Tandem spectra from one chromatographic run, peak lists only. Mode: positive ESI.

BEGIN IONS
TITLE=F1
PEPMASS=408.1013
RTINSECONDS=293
180.109 6
258.044 31
286.038 100
287.041 18
288.037 29
289.039 6
304.049 32
305.053 7
306.047 10
362.058 6
END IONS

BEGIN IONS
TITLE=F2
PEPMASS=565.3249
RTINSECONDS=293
180.109 22
262.096 54
271.155 100
272.162 77
273.164 21
345.197 8
440.238 18
442.257 10
563.310 9
565.325 32
END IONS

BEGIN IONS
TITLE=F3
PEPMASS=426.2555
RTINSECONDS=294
120.085 100
143.124 12
166.095 16
180.109 40
233.172 26
243.122 16
265.201 15
267.161 11
303.146 21
368.211 12
END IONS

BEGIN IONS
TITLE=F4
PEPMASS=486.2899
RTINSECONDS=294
178.104 28
180.108 56
182.099 28
196.116 67
233.170 28
263.148 28
345.159 40
361.199 100
362.203 35
486.285 35
END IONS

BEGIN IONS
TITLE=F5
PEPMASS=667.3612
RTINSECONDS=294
180.110 24
305.197 15
373.192 32
466.252 100
467.260 68
468.266 33
499.287 27
510.246 29
635.333 42
636.334 17
END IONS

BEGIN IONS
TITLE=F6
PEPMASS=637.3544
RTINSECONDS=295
343.182 62
344.191 100
345.193 39
346.194 4
468.271 4
469.279 31
470.282 11
512.263 19
513.265 6
637.355 42
END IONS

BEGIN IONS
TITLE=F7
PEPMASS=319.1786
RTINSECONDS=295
126.097 29
164.077 46
211.131 62
269.138 31
270.147 36
271.154 78
283.156 37
284.164 58
285.172 100
299.188 32
END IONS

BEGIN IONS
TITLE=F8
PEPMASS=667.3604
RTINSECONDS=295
180.109 75
215.149 37
343.179 32
344.187 44
466.254 100
467.261 89
468.263 42
499.290 31
635.333 36
636.337 28
END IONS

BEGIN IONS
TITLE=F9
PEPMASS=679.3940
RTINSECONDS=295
130.092 23
155.078 20
180.111 49
187.114 33
207.121 55
235.116 25
350.150 100
449.223 22
677.332 20
677.407 18
END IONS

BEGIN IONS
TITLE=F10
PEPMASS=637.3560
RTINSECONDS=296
271.155 3
343.181 55
344.190 100
345.192 32
346.194 4
469.278 21
470.282 8
512.262 17
513.265 5
637.353 40
END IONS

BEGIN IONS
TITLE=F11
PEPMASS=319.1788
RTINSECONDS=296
164.077 40
180.110 40
211.130 73
269.140 39
270.144 56
271.154 88
283.156 40
284.162 52
285.173 100
299.190 47
END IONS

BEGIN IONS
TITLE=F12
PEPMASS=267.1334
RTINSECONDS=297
147.050 19
149.100 16
151.047 17
153.060 15
165.061 100
166.065 12
189.100 20
193.059 11
203.114 28
207.110 18
END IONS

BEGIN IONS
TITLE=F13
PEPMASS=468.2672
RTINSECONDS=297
110.075 18
120.085 10
156.085 25
178.095 11
180.110 14
285.171 19
343.179 16
344.186 100
345.189 33
468.266 11
END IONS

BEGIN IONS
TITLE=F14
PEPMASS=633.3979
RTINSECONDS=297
271.155 3
299.188 3
343.180 40
344.188 100
345.191 2
468.269 3
469.277 20
510.245 2
512.261 15
END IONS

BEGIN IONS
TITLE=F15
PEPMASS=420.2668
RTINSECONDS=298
126.096 6
168.108 17
174.135 43
175.138 6
180.110 7
216.148 14
234.158 100
235.160 15
295.177 13
359.247 9
END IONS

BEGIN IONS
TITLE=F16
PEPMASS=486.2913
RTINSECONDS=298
178.104 4
182.099 5
196.116 14
343.190 8
344.190 4
345.159 4
361.202 100
362.204 22
363.207 5
486.291 29
END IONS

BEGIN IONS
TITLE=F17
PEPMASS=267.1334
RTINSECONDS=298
119.054 16
147.052 18
149.102 15
153.058 17
161.102 14
165.062 100
166.066 14
175.116 18
203.116 31
207.109 24
END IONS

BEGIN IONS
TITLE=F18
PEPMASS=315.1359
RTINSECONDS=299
105.075 15
107.054 24
123.049 56
133.070 100
134.073 11
145.070 61
161.064 10
165.061 18
203.077 10
209.103 10
END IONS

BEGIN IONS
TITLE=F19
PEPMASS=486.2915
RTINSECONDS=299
180.109 6
182.099 6
196.114 13
343.190 12
345.159 7
359.211 27
360.213 7
361.202 100
362.204 23
486.291 22
END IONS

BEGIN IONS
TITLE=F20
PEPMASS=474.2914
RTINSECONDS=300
136.092 17
170.099 9
180.108 14
182.099 100
183.102 11
227.185 6
345.195 7
346.198 11
471.285 8
474.291 8
END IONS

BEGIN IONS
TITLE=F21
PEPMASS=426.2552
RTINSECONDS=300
120.086 100
121.088 8
122.104 9
166.093 8
180.108 12
225.117 16
233.175 21
267.164 10
279.176 9
304.134 7
END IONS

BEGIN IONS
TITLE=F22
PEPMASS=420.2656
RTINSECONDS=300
136.080 19
162.133 18
168.107 22
174.135 38
180.110 47
216.146 20
234.159 100
253.141 25
276.130 19
295.159 28
END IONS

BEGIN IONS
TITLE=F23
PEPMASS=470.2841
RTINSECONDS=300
126.096 5
166.093 19
180.109 10
272.162 5
285.170 9
344.186 8
345.195 100
346.198 23
347.198 5
470.285 39
END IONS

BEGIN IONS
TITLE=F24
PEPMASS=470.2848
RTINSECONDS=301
126.097 6
156.082 6
166.092 22
180.109 13
285.172 10
344.186 21
345.194 100
346.143 5
346.197 24
470.285 38
END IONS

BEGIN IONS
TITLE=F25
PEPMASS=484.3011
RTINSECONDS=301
110.077 8
166.091 7
178.103 8
180.108 14
196.115 28
359.210 100
360.213 21
361.203 43
362.204 12
484.304 28
END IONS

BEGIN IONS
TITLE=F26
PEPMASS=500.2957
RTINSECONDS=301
126.096 7
166.091 7
180.109 15
196.104 7
229.058 6
357.194 21
374.199 8
375.207 100
376.210 21
500.296 45
END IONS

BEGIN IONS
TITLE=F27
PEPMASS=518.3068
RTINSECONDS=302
166.092 4
168.109 4
180.109 100
181.113 11
198.079 5
208.105 5
216.088 26
226.124 3
293.197 3
305.195 5
END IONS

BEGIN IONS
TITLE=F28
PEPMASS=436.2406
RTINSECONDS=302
126.095 13
178.092 12
180.108 58
192.111 17
194.090 14
293.146 13
303.175 15
311.150 100
312.156 27
434.198 16
END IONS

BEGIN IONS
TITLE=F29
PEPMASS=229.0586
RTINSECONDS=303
128.067 37
129.074 15
131.054 9
139.060 19
155.065 7
157.071 100
158.074 15
184.058 8
185.066 29
229.057 20
END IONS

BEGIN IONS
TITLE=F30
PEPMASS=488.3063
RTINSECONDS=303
110.076 5
168.108 2
178.104 24
179.106 3
180.108 3
184.114 5
196.116 100
197.118 9
488.306 17
END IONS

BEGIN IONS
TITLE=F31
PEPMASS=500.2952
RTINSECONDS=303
180.108 21
196.105 9
210.094 14
218.088 10
343.179 15
357.194 18
374.196 10
375.206 100
376.207 28
500.294 56
END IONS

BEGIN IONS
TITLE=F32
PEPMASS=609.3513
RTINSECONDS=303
180.108 41
345.194 79
359.173 89
360.180 32
466.251 100
467.257 56
468.266 40
470.283 72
485.270 31
486.278 73
END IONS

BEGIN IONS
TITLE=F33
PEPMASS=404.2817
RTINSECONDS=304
180.109 100
181.107 29
201.067 30
220.143 51
229.054 31
237.138 29
262.162 48
387.253 30
402.236 32
404.283 35
END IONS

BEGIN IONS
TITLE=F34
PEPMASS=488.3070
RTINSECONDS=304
110.076 6
168.108 3
178.105 29
179.107 3
180.109 8
184.115 6
196.116 100
197.118 11
488.307 16
END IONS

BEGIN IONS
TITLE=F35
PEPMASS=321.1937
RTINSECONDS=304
108.086 78
126.096 21
136.081 67
150.097 100
151.100 8
168.108 60
178.092 39
196.104 21
233.175 11
275.185 10
END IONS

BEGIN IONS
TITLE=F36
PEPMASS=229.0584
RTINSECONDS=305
128.066 27
129.075 22
131.053 14
139.059 20
157.071 100
173.067 11
184.058 16
185.066 33
186.070 11
229.058 23
END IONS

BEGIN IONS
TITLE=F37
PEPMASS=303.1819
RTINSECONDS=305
106.072 11
108.085 17
120.087 21
124.080 12
138.096 15
162.096 13
166.096 14
180.109 100
181.113 15
245.176 18
END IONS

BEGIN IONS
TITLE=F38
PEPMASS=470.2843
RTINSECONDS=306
126.096 5
166.093 13
180.109 5
194.088 3
272.162 3
285.170 5
344.187 6
345.195 100
346.197 22
470.284 43
END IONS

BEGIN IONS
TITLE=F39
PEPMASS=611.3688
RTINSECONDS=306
301.166 12
343.179 20
344.187 44
345.190 11
468.268 100
469.272 32
470.276 7
593.358 54
594.360 20
611.366 7
END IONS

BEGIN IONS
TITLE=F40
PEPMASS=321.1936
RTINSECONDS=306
108.085 70
126.096 13
134.101 16
136.081 78
138.096 10
150.097 100
168.108 61
178.093 36
194.125 32
196.104 25
END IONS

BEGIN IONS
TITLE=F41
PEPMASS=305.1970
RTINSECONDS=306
120.085 22
121.091 17
124.079 16
126.097 18
138.097 24
152.076 27
180.109 100
194.088 24
245.174 26
285.167 16
END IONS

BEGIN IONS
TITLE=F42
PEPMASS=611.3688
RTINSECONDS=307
301.166 16
329.162 8
343.179 20
344.187 53
345.190 11
468.268 100
469.271 34
470.274 8
593.357 57
594.359 23
END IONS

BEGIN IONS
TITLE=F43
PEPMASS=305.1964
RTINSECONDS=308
108.086 11
120.085 20
121.094 15
124.081 10
138.096 20
152.077 22
180.108 100
194.090 13
211.129 15
245.173 14
END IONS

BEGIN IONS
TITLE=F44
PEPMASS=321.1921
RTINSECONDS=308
108.085 55
126.096 19
134.101 25
136.081 41
138.095 35
150.096 43
168.107 35
178.093 24
180.107 22
194.125 100
END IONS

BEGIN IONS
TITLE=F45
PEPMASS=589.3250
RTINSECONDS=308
180.109 65
229.163 35
271.154 29
297.170 30
298.174 28
406.229 28
419.235 30
420.240 37
421.250 100
587.313 28
END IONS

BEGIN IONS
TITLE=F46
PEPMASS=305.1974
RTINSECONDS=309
120.084 14
121.092 9
124.080 14
138.096 17
152.076 10
159.089 8
166.090 16
180.107 100
181.112 8
194.090 10
END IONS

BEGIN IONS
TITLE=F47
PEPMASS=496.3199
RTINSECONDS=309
104.112 11
120.086 16
166.070 11
180.108 31
184.079 100
206.092 17
269.201 15
287.212 18
475.378 21
478.314 10
END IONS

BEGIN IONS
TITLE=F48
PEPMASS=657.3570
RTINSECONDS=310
180.108 78
219.156 31
325.163 23
343.177 81
344.184 100
345.190 68
470.282 48
532.273 32
655.336 33
657.353 28
END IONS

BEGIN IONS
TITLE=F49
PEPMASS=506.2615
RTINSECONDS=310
126.095 4
156.064 17
180.109 48
181.110 8
194.123 3
202.072 100
203.074 9
204.069 5
210.130 5
211.132 4
END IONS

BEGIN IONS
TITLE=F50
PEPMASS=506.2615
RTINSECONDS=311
126.095 3
156.064 14
180.108 40
181.111 4
198.065 3
202.071 100
203.075 9
204.068 5
210.131 4
211.137 4
END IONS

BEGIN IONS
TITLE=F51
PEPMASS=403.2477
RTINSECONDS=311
108.085 16
110.076 14
111.060 14
126.096 14
168.107 100
169.110 17
180.107 46
223.163 29
251.159 23
293.196 20
END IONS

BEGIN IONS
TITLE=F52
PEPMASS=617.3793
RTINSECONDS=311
180.108 94
295.175 37
313.185 44
323.168 26
325.187 100
326.193 23
500.296 23
599.367 45
615.358 31
617.374 88
END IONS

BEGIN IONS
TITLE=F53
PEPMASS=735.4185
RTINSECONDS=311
168.108 30
180.107 100
249.129 52
259.116 37
277.133 25
374.148 50
392.159 92
433.216 54
491.227 36
733.356 23
END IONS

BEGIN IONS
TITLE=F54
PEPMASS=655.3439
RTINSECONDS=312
180.108 100
181.112 12
305.197 18
343.177 15
344.186 24
345.192 24
470.282 20
530.251 37
531.255 15
655.341 35
END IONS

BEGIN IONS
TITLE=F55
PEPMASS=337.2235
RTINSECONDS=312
122.099 41
134.102 53
136.082 44
138.095 36
152.113 97
194.126 100
195.129 28
210.121 96
211.123 50
212.134 60
END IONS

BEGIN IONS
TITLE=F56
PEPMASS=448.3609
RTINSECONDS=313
120.085 29
161.138 36
180.109 70
273.231 40
274.232 26
325.168 31
383.309 24
430.347 100
431.350 30
448.359 26
END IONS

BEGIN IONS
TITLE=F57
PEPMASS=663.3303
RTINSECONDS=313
120.085 33
166.093 88
180.108 68
325.131 94
337.130 100
466.212 42
490.213 71
491.217 54
492.229 35
631.298 94
END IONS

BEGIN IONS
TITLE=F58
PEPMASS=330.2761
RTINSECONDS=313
119.091 76
123.045 74
125.101 81
159.118 83
161.137 100
166.092 85
174.187 85
195.118 74
265.108 73
283.119 91
END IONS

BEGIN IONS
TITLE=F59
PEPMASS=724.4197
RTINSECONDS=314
180.107 5
307.137 4
309.155 4
470.283 5
474.240 35
475.244 8
599.329 79
600.335 28
601.332 7
724.418 100
END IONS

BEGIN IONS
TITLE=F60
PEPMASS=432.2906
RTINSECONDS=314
100.080 25
180.108 22
269.200 22
279.186 23
297.195 26
370.251 28
386.284 45
414.279 100
415.280 32
432.290 88
END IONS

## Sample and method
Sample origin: Homo sapiens
Mass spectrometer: maXis
Study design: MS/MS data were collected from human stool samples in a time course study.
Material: stool
Method: maXis instrument, MS/MS
Dataset: Human Stool Study from Human Stool
Tags: Human, Time Course, Stool
Accession: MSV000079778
